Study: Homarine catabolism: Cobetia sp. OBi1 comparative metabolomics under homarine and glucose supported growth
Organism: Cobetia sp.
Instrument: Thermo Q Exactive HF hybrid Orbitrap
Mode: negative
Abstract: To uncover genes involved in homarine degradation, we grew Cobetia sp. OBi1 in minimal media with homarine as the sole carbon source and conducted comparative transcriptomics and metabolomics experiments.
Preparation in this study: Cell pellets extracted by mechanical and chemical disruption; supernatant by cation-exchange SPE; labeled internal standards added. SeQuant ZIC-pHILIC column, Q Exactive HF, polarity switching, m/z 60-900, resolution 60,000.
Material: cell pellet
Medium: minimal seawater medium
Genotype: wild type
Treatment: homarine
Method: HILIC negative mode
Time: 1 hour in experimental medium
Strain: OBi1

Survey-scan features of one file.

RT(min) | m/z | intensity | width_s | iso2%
1.03 | 131.035 | 1.8e5 | 8 | -
1.03 | 157.051 | 1.8e5 | 8 | -
1.03 | 147.067 | 1.8e5 | 7 | -
1.03 | 148.051 | 1.8e5 | 7 | -
1.03 | 118.040 | 1.7e5 | 8 | -
1.03 | 96.056 | 1.3e5 | 12 | -
1.03 | 146.072 | 1.1e5 | 6 | -
1.03 | 144.056 | 9.3e4 | 10 | -
1.03 | 108.056 | 9.1e4 | 13 | -
1.03 | 116.024 | 8.7e4 | 8 | -
1.03 | 61.017 | 8.6e4 | 21 | -
1.03 | 119.061 | 8.1e4 | 10 | -
1.03 | 61.036 | 7.9e4 | 10 | -
1.03 | 89.013 | 7.4e4 | 10 | -
1.03 | 202.073 | 7.3e4 | 7 | -
1.03 | 189.078 | 7.2e4 | 20 | -
1.03 | 172.062 | 6.5e4 | 14 | -
1.03 | 162.078 | 6.1e4 | 9 | -
1.03 | 120.031 | 5.0e4 | 19 | -
1.03 | 146.035 | 3.7e4 | 7 | -
1.03 | 111.936 | 3.5e4 | 99 | -
1.03 | 78.972 | 3.4e4 | 7 | -
1.03 | 152.046 | 3.4e4 | 16 | -
1.03 | 134.972 | 2.9e4 | 14 | -
1.05 | 175.062 | 8.5e4 | 10 | -
1.05 | 187.062 | 4.8e4 | 8 | -
1.05 | 227.489 | 4.6e4 | 12 | -
1.05 | 138.030 | 3.3e4 | 12 | -
1.05 | 63.961 | 3.2e4 | 12 | -
1.06 | 130.040 | 2.3e5 | 7 | -
1.06 | 163.062 | 1.5e5 | 7 | -
1.06 | 162.067 | 8.6e4 | 9 | -
1.06 | 216.089 | 5.3e4 | 5 | -
1.06 | 265.158 | 5.0e4 | 19 | -
1.06 | 191.093 | 4.8e4 | 5 | -
1.08 | 171.067 | 1.5e5 | 8 | -
1.08 | 122.035 | 1.3e5 | 13 | -
1.08 | 159.067 | 1.2e5 | 7 | -
1.08 | 165.077 | 4.6e4 | 4 | -
1.08 | 184.062 | 3.9e4 | 11 | -
1.10 | 227.484 | 4.5e4 | 16 | -
1.10 | 96.019 | 3.6e4 | 19 | -
1.10 | 269.249 | 2.9e4 | 25 | -
1.13 | 285.271 | 2.9e4 | 31 | -
1.15 | 414.876 | 3.9e4 | 29 | -
1.15 | 132.929 | 3.5e4 | 32 | -
1.15 | 171.102 | 2.7e4 | 15 | -
1.15 | 118.926 | 2.7e4 | 6 | -
1.16 | 206.163 | 6.2e4 | 137 | -
1.16 | 211.280 | 5.2e4 | 33 | -
1.18 | 148.112 | 9.5e4 | 27 | -
1.18 | 174.962 | 3.1e4 | 15 | -
1.21 | 108.019 | 1.2e5 | 6 | -
1.21 | 69.008 | 8.3e4 | 9 | -
1.21 | 61.027 | 4.9e4 | 26 | -
1.21 | 98.966 | 3.8e4 | 30 | -
1.21 | 85.040 | 3.4e4 | 39 | -
1.23 | 61.001 | 1.6e5 | 4 | -
1.23 | 258.921 | 7.6e4 | 18 | -
1.23 | 212.016 | 7.1e4 | 22 | -
1.23 | 61.036 | 5.1e4 | 5 | -
1.23 | 227.058 | 2.8e4 | 26 | -
1.25 | 236.953 | 4.0e4 | 12 | -
1.25 | 248.582 | 3.2e4 | 50 | -
1.25 | 210.932 | 3.0e4 | 31 | -
1.27 | 366.035 | 2.9e4 | 16 | -
1.27 | 80.916 | 2.7e4 | 15 | -
1.28 | 76.987 | 1.6e5 | 8 | -
1.28 | 234.932 | 4.5e4 | 48 | -
1.28 | 148.062 | 3.1e4 | 14 | -
1.28 | 143.071 | 2.7e4 | 27 | -
1.30 | 212.019 | 5.4e4 | 13 | -
1.30 | 174.078 | 3.5e4 | 7 | -
1.30 | 133.059 | 3.2e4 | 15 | -
1.30 | 84.044 | 3.0e4 | 17 | -
1.30 | 332.884 | 2.8e4 | 26 | -
1.30 | 224.038 | 2.7e4 | 15 | -
1.30 | 203.093 | 2.7e4 | 5 | -
1.30 | 326.188 | 2.6e4 | 16 | -
1.32 | 212.133 | 6.2e4 | 9 | -
1.32 | 311.902 | 3.4e4 | 15 | -
1.32 | 257.240 | 2.9e4 | 11 | -
1.33 | 191.093 | 4.1e4 | 14 | -
1.33 | 225.089 | 3.5e4 | 5 | -
1.33 | 92.032 | 3.0e4 | 15 | -
1.33 | 138.030 | 3.0e4 | 13 | -
1.33 | 133.040 | 2.8e4 | 7 | -
1.33 | 210.079 | 2.7e4 | 7 | -
1.33 | 120.019 | 2.6e4 | 7 | -
1.37 | 61.036 | 5.4e4 | 32 | -
1.37 | 340.204 | 2.9e4 | 5 | -
1.38 | 759.518 | 1.2e5 | 6 | -
1.38 | 719.488 | 1.1e5 | 6 | -
1.38 | 61.002 | 9.7e4 | 4 | -
1.38 | 745.503 | 5.4e4 | 6 | -
1.38 | 227.475 | 3.2e4 | 11 | -
1.40 | 773.535 | 7.3e4 | 7 | -
1.40 | 317.140 | 4.5e4 | 6 | -
1.42 | 276.932 | 4.2e4 | 10 | -
1.42 | 337.331 | 3.2e4 | 57 | -
1.43 | 688.493 | 1.4e5 | 7 | -
1.43 | 728.524 | 1.4e5 | 7 | -
1.43 | 714.508 | 1.1e5 | 5 | -
1.43 | 702.509 | 9.6e4 | 7 | -
1.43 | 281.249 | 8.9e4 | 12 | -
1.43 | 716.523 | 4.0e4 | 6 | -
1.43 | 184.984 | 3.8e4 | 4 | -
1.43 | 447.135 | 3.5e4 | 10 | -
1.43 | 265.148 | 2.7e4 | 12 | -
1.45 | 295.265 | 5.8e4 | 8 | -
1.45 | 267.233 | 3.5e4 | 9 | -
1.45 | 427.753 | 3.2e4 | 6 | -
1.45 | 132.867 | 2.7e4 | 50 | -
1.47 | 251.096 | 1.4e5 | 6 | -
1.47 | 239.060 | 3.9e4 | 6 | -
1.47 | 239.067 | 3.0e4 | 5 | -
1.47 | 239.129 | 2.6e4 | 12 | -
1.48 | 168.989 | 6.5e4 | 5 | -
1.48 | 61.003 | 6.0e4 | 12 | -
1.48 | 224.056 | 4.7e4 | 6 | -
1.48 | 420.744 | 4.7e4 | 11 | -
1.48 | 371.078 | 4.5e4 | 8 | -
1.48 | 253.217 | 3.8e4 | 9 | -
1.48 | 94.962 | 3.6e4 | 46 | -
1.50 | 221.155 | 9.8e4 | 131 | -
1.50 | 241.145 | 8.0e4 | 7 | -
1.50 | 277.181 | 4.3e4 | 9 | -
1.52 | 293.176 | 2.5e5 | 10 | -
1.52 | 105.045 | 2.1e5 | 8 | -
1.52 | 131.036 | 1.7e5 | 7 | -
1.52 | 147.067 | 1.2e5 | 7 | -
1.52 | 197.154 | 7.4e4 | 6 | -
1.54 | 171.067 | 1.7e5 | 7 | -
1.54 | 118.040 | 1.6e5 | 7 | -
1.54 | 172.062 | 9.9e4 | 13 | -
1.54 | 401.088 | 8.0e4 | 7 | -
1.54 | 148.062 | 3.1e4 | 12 | -
1.54 | 213.186 | 2.9e4 | 21 | -
1.54 | 239.106 | 2.6e4 | 25 | -
1.54 | 228.089 | 2.6e4 | 6 | -
1.55 | 185.154 | 1.5e5 | 8 | -
1.55 | 201.149 | 4.4e4 | 9 | -
1.55 | 227.478 | 2.9e4 | 12 | -
1.55 | 242.052 | 2.9e4 | 9 | -
1.55 | 241.073 | 2.7e4 | 8 | -
1.57 | 187.134 | 7.5e4 | 12 | -
1.57 | 209.154 | 3.4e4 | 13 | -
1.57 | 63.991 | 2.8e4 | 14 | -
1.59 | 162.982 | 1.8e5 | 6 | -
1.59 | 183.139 | 1.4e5 | 7 | -
1.59 | 253.145 | 8.2e4 | 7 | -
1.59 | 125.899 | 6.9e4 | 92 | -
1.59 | 118.992 | 5.3e4 | 7 | -
1.59 | 169.123 | 4.8e4 | 14 | -
1.59 | 88.987 | 3.4e4 | 26 | -
1.59 | 366.035 | 3.4e4 | 7 | -
1.60 | 173.118 | 2.3e5 | 5 | -
1.60 | 61.998 | 1.2e5 | 62 | -
1.60 | 213.150 | 5.1e4 | 11 | -
1.60 | 211.134 | 3.3e4 | 13 | -
1.62 | 66.009 | 1.8e5 | 9 | -
1.62 | 76.987 | 1.7e5 | 8 | -
1.62 | 65.997 | 9.3e4 | 6 | -
1.62 | 149.046 | 9.3e4 | 11 | -
1.62 | 161.083 | 6.8e4 | 24 | -
1.62 | 160.062 | 6.7e4 | 13 | -
1.62 | 204.089 | 4.3e4 | 18 | -
1.62 | 68.024 | 4.0e4 | 10 | -
1.62 | 199.134 | 3.3e4 | 14 | -
1.62 | 137.046 | 3.0e4 | 12 | -
1.64 | 121.051 | 2.5e5 | 5 | -
1.64 | 68.013 | 2.5e5 | 6 | -
1.64 | 81.045 | 2.3e5 | 7 | -
1.64 | 133.051 | 2.2e5 | 5 | -
1.64 | 136.051 | 2.1e5 | 5 | -
1.64 | 148.051 | 1.8e5 | 5 | -
1.64 | 110.035 | 1.8e5 | 5 | -
1.64 | 147.067 | 1.7e5 | 5 | -
1.64 | 118.040 | 1.6e5 | 5 | -
1.64 | 134.035 | 1.5e5 | 16 | -
1.64 | 95.024 | 1.4e5 | 29 | -
1.64 | 186.078 | 1.4e5 | 8 | -
1.64 | 214.082 | 1.4e5 | 11 | -
1.64 | 107.024 | 1.1e5 | 6 | -
1.64 | 177.078 | 1.1e5 | 13 | -
1.64 | 134.071 | 9.5e4 | 5 | -
1.64 | 173.083 | 9.2e4 | 13 | -
1.64 | 162.078 | 6.6e4 | 24 | -
1.64 | 84.019 | 6.3e4 | 8 | -
1.64 | 155.107 | 6.1e4 | 6 | -
1.64 | 165.077 | 4.1e4 | 26 | -
1.64 | 94.996 | 4.0e4 | 135 | -
1.64 | 227.473 | 3.9e4 | 11 | -
1.64 | 84.044 | 3.8e4 | 9 | -
1.64 | 138.030 | 3.6e4 | 24 | -
1.65 | 130.040 | 2.1e5 | 6 | -
1.65 | 163.062 | 1.9e5 | 5 | -
1.65 | 131.035 | 1.6e5 | 5 | -
1.65 | 122.035 | 1.6e5 | 5 | -
1.65 | 157.051 | 1.6e5 | 7 | -
1.65 | 171.067 | 1.5e5 | 7 | -
1.65 | 150.067 | 1.5e5 | 6 | -
1.65 | 159.067 | 1.5e5 | 5 | -
1.65 | 90.009 | 1.4e5 | 15 | -
1.65 | 93.008 | 1.1e5 | 8 | -
1.65 | 108.056 | 9.9e4 | 6 | -
1.65 | 175.062 | 9.6e4 | 19 | -
1.65 | 162.067 | 8.9e4 | 6 | -
1.65 | 116.024 | 8.1e4 | 14 | -
1.65 | 121.040 | 7.9e4 | 7 | -
1.65 | 198.078 | 7.6e4 | 15 | -
1.65 | 135.067 | 6.9e4 | 15 | -
1.65 | 89.013 | 5.9e4 | 23 | -
1.65 | 200.094 | 5.8e4 | 12 | -
1.65 | 184.062 | 5.7e4 | 14 | -
1.65 | 133.040 | 5.1e4 | 15 | -
1.65 | 135.056 | 5.0e4 | 16 | -
1.65 | 183.067 | 4.9e4 | 22 | -
1.65 | 146.035 | 4.6e4 | 28 | -
1.65 | 174.078 | 4.1e4 | 12 | -
1.65 | 135.030 | 3.9e4 | 8 | -
1.65 | 187.073 | 3.4e4 | 13 | -
1.65 | 139.050 | 3.2e4 | 35 | -
1.65 | 164.046 | 3.0e4 | 17 | -
1.65 | 199.073 | 2.8e4 | 8 | -
1.67 | 473.283 | 8.4e4 | 45 | -
1.67 | 183.004 | 8.1e4 | 8 | -
1.67 | 119.024 | 4.7e4 | 41 | -
1.69 | 159.102 | 1.0e5 | 7 | -
1.69 | 212.020 | 4.9e4 | 16 | -
1.69 | 170.082 | 3.1e4 | 7 | -
1.71 | 201.113 | 4.7e4 | 23 | -
1.71 | 215.093 | 2.9e4 | 28 | -
1.71 | 122.071 | 2.7e4 | 11 | -
1.74 | 165.040 | 8.7e4 | 8 | -
1.74 | 185.118 | 5.7e4 | 11 | -
1.74 | 61.017 | 4.1e4 | 31 | -
1.74 | 141.091 | 4.0e4 | 9 | -
1.74 | 177.092 | 3.7e4 | 10 | -
1.76 | 124.051 | 1.9e5 | 8 | -
1.76 | 99.019 | 1.8e5 | 25 | -
1.76 | 76.987 | 1.7e5 | 5 | -
1.76 | 66.009 | 1.6e5 | 10 | -
1.76 | 131.035 | 1.4e5 | 8 | -
1.76 | 147.067 | 1.2e5 | 8 | -
1.76 | 93.008 | 8.4e4 | 9 | -
1.76 | 104.024 | 7.6e4 | 16 | -
1.76 | 69.008 | 6.8e4 | 19 | -
1.76 | 84.027 | 5.1e4 | 10 | -
1.76 | 61.027 | 3.9e4 | 13 | -
1.76 | 152.046 | 3.8e4 | 11 | -
1.76 | 135.030 | 3.7e4 | 9 | -
1.76 | 99.925 | 3.1e4 | 42 | -
1.76 | 318.145 | 2.9e4 | 4 | -
1.76 | 84.044 | 2.9e4 | 5 | -
1.77 | 227.108 | 1.0e5 | 13 | -
1.77 | 305.082 | 4.8e4 | 19 | -
1.77 | 275.114 | 4.0e4 | 6 | -
1.77 | 191.093 | 3.3e4 | 13 | -
1.77 | 165.019 | 3.3e4 | 47 | -
1.77 | 108.039 | 2.8e4 | 8 | -
1.77 | 146.965 | 2.8e4 | 18 | -
1.77 | 61.009 | 2.7e4 | 7 | -
1.77 | 277.145 | 2.7e4 | 20 | -
1.79 | 227.468 | 3.9e4 | 10 | -
1.79 | 257.240 | 3.4e4 | 39 | -
1.79 | 89.042 | 2.7e4 | 8 | -
1.81 | 173.083 | 9.0e4 | 8 | -
1.81 | 198.078 | 6.9e4 | 8 | -
1.81 | 160.051 | 4.9e4 | 7 | -
1.81 | 164.082 | 4.2e4 | 46 | -
1.81 | 174.078 | 4.1e4 | 8 | -
1.81 | 133.059 | 3.5e4 | 5 | -
1.81 | 137.046 | 3.2e4 | 8 | -
1.81 | 158.046 | 2.9e4 | 8 | -
1.81 | 227.057 | 2.6e4 | 8 | -
1.81 | 158.072 | 2.6e4 | 12 | -
1.82 | 269.249 | 3.3e4 | 24 | -
1.84 | 145.086 | 1.4e5 | 6 | -
1.84 | 61.002 | 1.1e5 | 9 | -
1.84 | 292.192 | 4.2e4 | 117 | -
1.84 | 95.984 | 3.9e4 | 24 | -
1.84 | 185.027 | 2.8e4 | 4 | -
1.86 | 207.012 | 2.5e5 | 9 | -
1.86 | 107.036 | 1.5e5 | 6 | -
1.88 | 127.076 | 3.5e4 | 22 | -
1.89 | 112.985 | 2.7e5 | 8 | -
1.91 | 129.055 | 2.1e5 | 12 | -
1.91 | 381.089 | 9.5e4 | 9 | -
1.91 | 383.096 | 9.0e4 | 8 | -
1.91 | 179.034 | 7.0e4 | 6 | -
1.91 | 117.055 | 3.0e4 | 57 | -
1.93 | 171.102 | 1.7e5 | 17 | -
1.93 | 155.071 | 4.3e4 | 11 | -
1.94 | 239.140 | 8.6e4 | 215 | -
1.94 | 187.133 | 6.5e4 | 9 | -
1.94 | 163.039 | 5.2e4 | 6 | -
1.96 | 296.142 | 5.3e4 | 14 | -
1.96 | 228.160 | 4.6e4 | 6 | -
1.96 | 175.097 | 4.3e4 | 6 | -
1.96 | 326.188 | 2.6e4 | 34 | -
1.98 | 116.079 | 2.7e5 | 3 | -
1.98 | 319.134 | 1.8e5 | 10 | -
1.98 | 76.987 | 1.2e5 | 8 | -
1.98 | 277.123 | 8.3e4 | 7 | -
1.98 | 131.036 | 8.3e4 | 6 | -
1.98 | 76.003 | 5.9e4 | 10 | -
1.98 | 104.024 | 4.8e4 | 15 | -
1.99 | 149.060 | 1.3e5 | 7 | -
1.99 | 382.129 | 6.6e4 | 9 | -
1.99 | 199.007 | 4.7e4 | 7 | -
1.99 | 294.180 | 3.1e4 | 18 | -
2.01 | 137.024 | 5.3e4 | 7 | -
2.01 | 61.004 | 4.0e4 | 23 | -
2.01 | 124.001 | 2.7e4 | 9 | -
2.03 | 183.102 | 1.3e5 | 7 | -
2.03 | 94.963 | 3.5e4 | 40 | -
2.03 | 68.024 | 2.8e4 | 16 | -
2.05 | 159.102 | 1.1e5 | 8 | -
2.05 | 149.076 | 7.1e4 | 10 | -
2.05 | 199.097 | 4.2e4 | 10 | -
2.05 | 61.005 | 3.6e4 | 12 | -
2.05 | 195.939 | 3.0e4 | 62 | -
2.05 | 127.896 | 2.7e4 | 30 | -
2.05 | 298.914 | 2.6e4 | 24 | -
2.06 | 171.012 | 2.3e5 | 7 | -
2.06 | 61.036 | 5.9e4 | 10 | -
2.06 | 61.027 | 4.8e4 | 18 | -
2.08 | 130.040 | 1.8e5 | 5 | -
2.08 | 157.051 | 1.5e5 | 7 | -
2.08 | 147.067 | 1.5e5 | 5 | -
2.08 | 186.078 | 1.4e5 | 5 | -
2.08 | 131.035 | 1.3e5 | 7 | -
2.08 | 171.067 | 1.2e5 | 6 | -
2.08 | 159.067 | 1.1e5 | 6 | -
2.08 | 150.066 | 1.0e5 | 10 | -
2.08 | 172.062 | 8.6e4 | 7 | -
2.08 | 177.078 | 8.2e4 | 6 | -
2.08 | 146.072 | 6.2e4 | 10 | -
2.08 | 202.073 | 5.9e4 | 7 | -
2.08 | 198.078 | 5.8e4 | 10 | -
2.08 | 61.017 | 5.0e4 | 12 | -
2.08 | 216.089 | 4.2e4 | 8 | -
2.08 | 160.062 | 3.8e4 | 11 | -
2.08 | 148.062 | 3.7e4 | 9 | -
2.08 | 160.051 | 3.5e4 | 8 | -
2.08 | 191.093 | 3.4e4 | 8 | -
2.08 | 239.107 | 3.2e4 | 15 | -
2.08 | 210.913 | 2.8e4 | 14 | -
2.08 | 183.067 | 2.7e4 | 9 | -
2.12 | 131.070 | 2.4e5 | 7 | -
2.12 | 148.070 | 6.0e4 | 12 | -
2.13 | 157.086 | 1.1e5 | 17 | -
2.13 | 100.003 | 5.7e4 | 29 | -
2.13 | 214.145 | 4.6e4 | 5 | -
2.15 | 150.049 | 2.7e4 | 9 | -
2.17 | 76.987 | 1.2e5 | 9 | -
2.17 | 173.118 | 9.0e4 | 9 | -
2.17 | 159.029 | 8.8e4 | 6 | -
2.17 | 151.039 | 5.0e4 | 10 | -
2.17 | 122.966 | 3.9e4 | 5 | -
2.17 | 227.464 | 3.6e4 | 23 | -
2.17 | 123.019 | 2.8e4 | 26 | -
2.18 | 173.081 | 1.6e5 | 6 | -
2.20 | 324.040 | 3.8e4 | 6 | -
2.20 | 248.582 | 2.7e4 | 7 | -
2.22 | 169.086 | 8.5e4 | 6 | -
2.22 | 63.991 | 3.4e4 | 33 | -
2.22 | 285.271 | 2.8e4 | 8 | -
2.22 | 257.240 | 2.6e4 | 7 | -
2.23 | 115.039 | 1.7e5 | 7 | -
2.23 | 149.000 | 7.5e4 | 6 | -
2.23 | 229.051 | 4.8e4 | 4 | -
2.25 | 261.135 | 1.1e5 | 5 | -
2.25 | 93.000 | 1.0e5 | 5 | -
2.25 | 74.990 | 7.1e4 | 5 | -
2.25 | 92.020 | 6.7e4 | 5 | -
2.25 | 161.081 | 6.2e4 | 8 | -
2.25 | 167.087 | 5.7e4 | 5 | -
2.25 | 185.082 | 5.1e4 | 7 | -
2.25 | 212.017 | 4.5e4 | 35 | -
2.25 | 241.073 | 3.7e4 | 18 | -
2.27 | 136.070 | 1.9e5 | 4 | -
2.27 | 143.071 | 1.7e5 | 4 | -
2.27 | 243.160 | 1.1e5 | 3 | -
2.27 | 145.086 | 8.9e4 | 5 | -
2.27 | 187.097 | 7.3e4 | 4 | -
2.27 | 401.615 | 4.7e4 | 4 | -
2.27 | 215.092 | 3.4e4 | 10 | -
2.27 | 125.023 | 2.7e4 | 12 | -
2.29 | 312.171 | 2.1e5 | 4 | -
2.29 | 129.055 | 1.9e5 | 4 | -
2.29 | 117.055 | 1.2e5 | 5 | -
2.29 | 313.176 | 7.7e4 | 4 | -
2.29 | 99.044 | 4.7e4 | 10 | -
2.29 | 203.092 | 4.1e4 | 4 | -
2.29 | 185.056 | 3.9e4 | 4 | -
2.29 | 127.039 | 3.4e4 | 26 | -
2.29 | 142.050 | 3.2e4 | 6 | -
2.29 | 652.253 | 2.9e4 | 5 | -
